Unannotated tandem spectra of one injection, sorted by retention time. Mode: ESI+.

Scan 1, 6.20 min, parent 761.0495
m/z 125.003 I 2 | m/z 133.084 I 3 | m/z 184.073 I 40 | m/z 185.078 I 12 | m/z 186.077 I 4 | m/z 265.256 I 5 | m/z 309.278 I 61 | m/z 310.283 I 15 | m/z 504.368 I 4 | m/z 575.505 I 3 | m/z 752.025 I 5 | m/z 752.048 I 4 | m/z 752.535 I 20 | m/z 761.048 I 100

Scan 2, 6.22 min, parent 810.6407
m/z 184.073 I 100 | m/z 185.075 I 24 | m/z 186.077 I 11 | m/z 207.996 I 12 | m/z 495.357 I 5 | m/z 511.358 I 6 | m/z 519.358 I 4 | m/z 537.378 I 10 | m/z 549.488 I 5 | m/z 575.500 I 5 | m/z 591.493 I 6 | m/z 603.533 I 7 | m/z 619.532 I 5 | m/z 625.506 I 5 | m/z 625.527 I 8 | m/z 757.602 I 6 | m/z 775.604 I 20 | m/z 793.614 I 16

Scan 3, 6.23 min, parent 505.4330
m/z 59.063 I 55 | m/z 84.080 I 2 | m/z 338.347 I 11 | m/z 422.235 I 13 | m/z 422.251 I 3 | m/z 429.377 I 16 | m/z 505.435 I 100

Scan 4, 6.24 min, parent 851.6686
m/z 59.064 I 2 | m/z 479.147 I 1 | m/z 533.387 I 1 | m/z 550.505 I 1 | m/z 551.483 I 1 | m/z 552.350 I 1 | m/z 552.492 I 1 | m/z 552.507 I 3 | m/z 577.501 I 1 | m/z 577.523 I 4 | m/z 578.361 I 1 | m/z 578.516 I 4 | m/z 615.492 I 2 | m/z 616.504 I 1 | m/z 693.466 I 1 | m/z 698.517 I 1 | m/z 718.535 I 1 | m/z 755.490 I 1 | m/z 762.448 I 1 | m/z 768.544 I 1 | m/z 769.565 I 1 | m/z 791.414 I 1 | m/z 793.569 I 1 | m/z 798.644 I 1 | m/z 816.622 I 3 | m/z 834.537 I 1 | m/z 834.647 I 1 | m/z 851.666 I 100

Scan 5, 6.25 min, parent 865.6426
m/z 59.064 I 12 | m/z 505.361 I 3 | m/z 597.480 I 8 | m/z 680.561 I 6 | m/z 692.521 I 6 | m/z 721.462 I 19 | m/z 747.495 I 4 | m/z 748.496 I 19 | m/z 748.527 I 6 | m/z 778.414 I 6 | m/z 780.521 I 10 | m/z 780.552 I 59 | m/z 794.642 I 7 | m/z 805.439 I 9 | m/z 805.479 I 4 | m/z 805.563 I 4 | m/z 807.572 I 100 | m/z 821.551 I 18 | m/z 830.615 I 12 | m/z 830.669 I 7 | m/z 847.522 I 7 | m/z 847.629 I 16

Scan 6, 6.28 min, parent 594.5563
m/z 59.062 I 17 | m/z 577.441 I 5 | m/z 594.562 I 100

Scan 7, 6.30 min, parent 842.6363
m/z 184.074 I 14 | m/z 511.402 I 4 | m/z 747.596 I 3 | m/z 760.473 I 7 | m/z 784.583 I 100 | m/z 784.629 I 5

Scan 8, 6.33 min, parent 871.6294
m/z 89.061 I 1 | m/z 184.070 I 9 | m/z 309.279 I 12 | m/z 311.293 I 19 | m/z 335.138 I 5 | m/z 559.443 I 8 | m/z 784.520 I 3 | m/z 784.564 I 35 | m/z 784.597 I 19 | m/z 786.484 I 2 | m/z 789.583 I 4 | m/z 811.569 I 4 | m/z 854.712 I 2 | m/z 863.100 I 13 | m/z 871.620 I 100

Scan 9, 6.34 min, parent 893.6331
m/z 309.277 I 25 | m/z 331.172 I 2 | m/z 795.580 I 7 | m/z 830.489 I 27 | m/z 840.696 I 10 | m/z 885.118 I 16 | m/z 893.627 I 100

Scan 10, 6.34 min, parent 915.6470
m/z 311.301 I 13 | m/z 827.588 I 41 | m/z 830.579 I 96 | m/z 857.601 I 42 | m/z 897.686 I 100

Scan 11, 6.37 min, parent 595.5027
m/z 59.065 I 26 | m/z 518.421 I 2 | m/z 595.495 I 100

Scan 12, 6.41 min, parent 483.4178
m/z 59.059 I 4 | m/z 83.086 I 2 | m/z 161.097 I 13 | m/z 453.374 I 22 | m/z 483.424 I 100

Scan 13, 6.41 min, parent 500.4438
m/z 95.082 I 9 | m/z 177.162 I 24 | m/z 235.177 I 5 | m/z 331.272 I 16 | m/z 413.327 I 18 | m/z 417.384 I 12 | m/z 483.416 I 100 | m/z 483.440 I 13 | m/z 500.447 I 93

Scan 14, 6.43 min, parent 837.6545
m/z 59.063 I 3 | m/z 519.349 I 1 | m/z 521.370 I 2 | m/z 538.366 I 1 | m/z 538.387 I 1 | m/z 546.386 I 2 | m/z 548.430 I 1 | m/z 564.400 I 1 | m/z 576.492 I 1 | m/z 586.443 I 1 | m/z 652.540 I 9 | m/z 784.628 I 3 | m/z 802.638 I 5 | m/z 819.645 I 1 | m/z 820.634 I 3 | m/z 837.656 I 100

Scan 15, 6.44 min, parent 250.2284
m/z 83.067 I 4 | m/z 124.088 I 51 | m/z 166.134 I 38 | m/z 167.115 I 7 | m/z 208.179 I 67 | m/z 215.082 I 4 | m/z 215.119 I 10 | m/z 250.227 I 100

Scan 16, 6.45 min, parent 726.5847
m/z 149.129 I 2 | m/z 171.103 I 4 | m/z 227.126 I 23 | m/z 427.306 I 4 | m/z 428.319 I 2 | m/z 435.310 I 11 | m/z 453.320 I 40 | m/z 453.353 I 3 | m/z 455.326 I 8 | m/z 455.350 I 7 | m/z 463.335 I 5 | m/z 481.349 I 20 | m/z 483.371 I 19 | m/z 487.051 I 2 | m/z 491.369 I 4 | m/z 509.386 I 7 | m/z 521.454 I 49 | m/z 667.491 I 3 | m/z 691.547 I 46 | m/z 691.582 I 3 | m/z 709.558 I 9 | m/z 726.582 I 100

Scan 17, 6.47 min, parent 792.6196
m/z 184.073 I 100 | m/z 526.331 I 4 | m/z 605.549 I 13 | m/z 606.550 I 11 | m/z 607.554 I 70 | m/z 651.535 I 17 | m/z 734.566 I 54

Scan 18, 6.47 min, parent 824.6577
m/z 184.070 I 2 | m/z 227.131 I 3 | m/z 279.238 I 2 | m/z 493.393 I 6 | m/z 495.394 I 5 | m/z 505.331 I 2 | m/z 507.357 I 9 | m/z 509.379 I 9 | m/z 511.396 I 6 | m/z 523.358 I 9 | m/z 523.475 I 2 | m/z 525.369 I 5 | m/z 525.387 I 3 | m/z 533.366 I 4 | m/z 551.501 I 24 | m/z 575.497 I 3 | m/z 601.514 I 7 | m/z 619.533 I 6 | m/z 743.599 I 3 | m/z 755.596 I 8 | m/z 766.574 I 10 | m/z 771.583 I 3 | m/z 771.612 I 6 | m/z 789.615 I 13 | m/z 789.645 I 4 | m/z 806.596 I 3 | m/z 807.627 I 11 | m/z 824.649 I 100

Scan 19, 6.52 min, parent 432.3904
m/z 137.097 I 2 | m/z 164.082 I 1 | m/z 165.092 I 34 | m/z 166.094 I 18 | m/z 167.096 I 1 | m/z 432.391 I 100

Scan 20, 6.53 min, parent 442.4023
m/z 88.114 I 13 | m/z 100.114 I 14 | m/z 107.080 I 11 | m/z 123.121 I 4 | m/z 125.095 I 8 | m/z 137.132 I 12 | m/z 149.137 I 13 | m/z 159.122 I 4 | m/z 163.146 I 4 | m/z 165.091 I 14 | m/z 185.130 I 5 | m/z 205.127 I 5 | m/z 215.177 I 16 | m/z 231.218 I 5 | m/z 233.186 I 16 | m/z 407.366 I 21 | m/z 425.387 I 94 | m/z 442.396 I 100

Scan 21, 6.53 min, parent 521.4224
m/z 139.074 I 12 | m/z 149.130 I 4 | m/z 164.087 I 7 | m/z 165.092 I 9 | m/z 217.122 I 6 | m/z 235.130 I 4 | m/z 245.154 I 5 | m/z 289.288 I 11 | m/z 307.295 I 11 | m/z 385.348 I 9 | m/z 399.364 I 3 | m/z 403.360 I 9 | m/z 417.366 I 17 | m/z 427.359 I 13 | m/z 429.372 I 58 | m/z 430.380 I 59 | m/z 445.368 I 100 | m/z 446.395 I 4 | m/z 521.426 I 13

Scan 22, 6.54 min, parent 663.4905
m/z 309.279 I 83 | m/z 663.488 I 100

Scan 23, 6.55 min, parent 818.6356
m/z 184.074 I 13 | m/z 760.583 I 100 | m/z 818.629 I 26

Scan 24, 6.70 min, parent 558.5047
m/z 286.243 I 3 | m/z 312.255 I 7 | m/z 523.450 I 71 | m/z 558.507 I 100

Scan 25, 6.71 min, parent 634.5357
m/z 634.340 I 2 | m/z 634.411 I 12 | m/z 634.450 I 21 | m/z 634.479 I 12 | m/z 634.525 I 100 | m/z 634.558 I 23 | m/z 634.611 I 12

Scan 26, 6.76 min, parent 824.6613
m/z 255.168 I 1 | m/z 467.381 I 1 | m/z 491.361 I 3 | m/z 491.382 I 3 | m/z 493.386 I 22 | m/z 507.376 I 5 | m/z 517.382 I 5 | m/z 523.493 I 2 | m/z 533.377 I 3 | m/z 551.373 I 2 | m/z 551.500 I 20 | m/z 575.498 I 2 | m/z 575.516 I 1 | m/z 579.536 I 1 | m/z 601.518 I 9 | m/z 603.524 I 1 | m/z 617.493 I 2 | m/z 617.513 I 5 | m/z 647.495 I 3 | m/z 755.619 I 3 | m/z 764.486 I 11 | m/z 765.465 I 4 | m/z 765.494 I 5 | m/z 771.610 I 3 | m/z 773.614 I 5 | m/z 788.498 I 1 | m/z 789.622 I 9 | m/z 824.650 I 100

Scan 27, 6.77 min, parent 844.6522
m/z 184.071 I 16 | m/z 562.445 I 6 | m/z 659.560 I 5 | m/z 786.593 I 100 | m/z 826.569 I 4

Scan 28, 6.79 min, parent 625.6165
m/z 88.113 I 10 | m/z 383.150 I 6 | m/z 467.377 I 3 | m/z 496.273 I 30 | m/z 520.505 I 5 | m/z 551.328 I 3 | m/z 552.319 I 25 | m/z 552.342 I 10 | m/z 567.440 I 7 | m/z 608.395 I 100

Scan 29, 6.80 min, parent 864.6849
m/z 184.074 I 1 | m/z 277.224 I 10 | m/z 493.373 I 4 | m/z 505.356 I 6 | m/z 519.430 I 2 | m/z 547.397 I 19 | m/z 549.409 I 5 | m/z 561.448 I 3 | m/z 565.399 I 6 | m/z 565.415 I 23 | m/z 565.519 I 3 | m/z 573.417 I 6 | m/z 603.525 I 5 | m/z 603.544 I 4 | m/z 615.491 I 8 | m/z 766.562 I 4 | m/z 787.601 I 11 | m/z 804.472 I 8 | m/z 811.642 I 11 | m/z 811.668 I 4 | m/z 828.643 I 6 | m/z 829.623 I 10 | m/z 829.652 I 30 | m/z 829.694 I 6 | m/z 864.684 I 100

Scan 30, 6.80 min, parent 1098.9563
m/z 560.500 I 100 | m/z 561.451 I 16 | m/z 1063.721 I 6 | m/z 1081.748 I 8 | m/z 1098.958 I 51

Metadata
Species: Homo sapiens
Material: white adipose tissue
Time: 7 days
Method: positive ion mode
Dose: 1 uM
Project: Metabolomics Workbench ST000675 - GNPS - Effects of rosiglitazone treatment on lipid composition
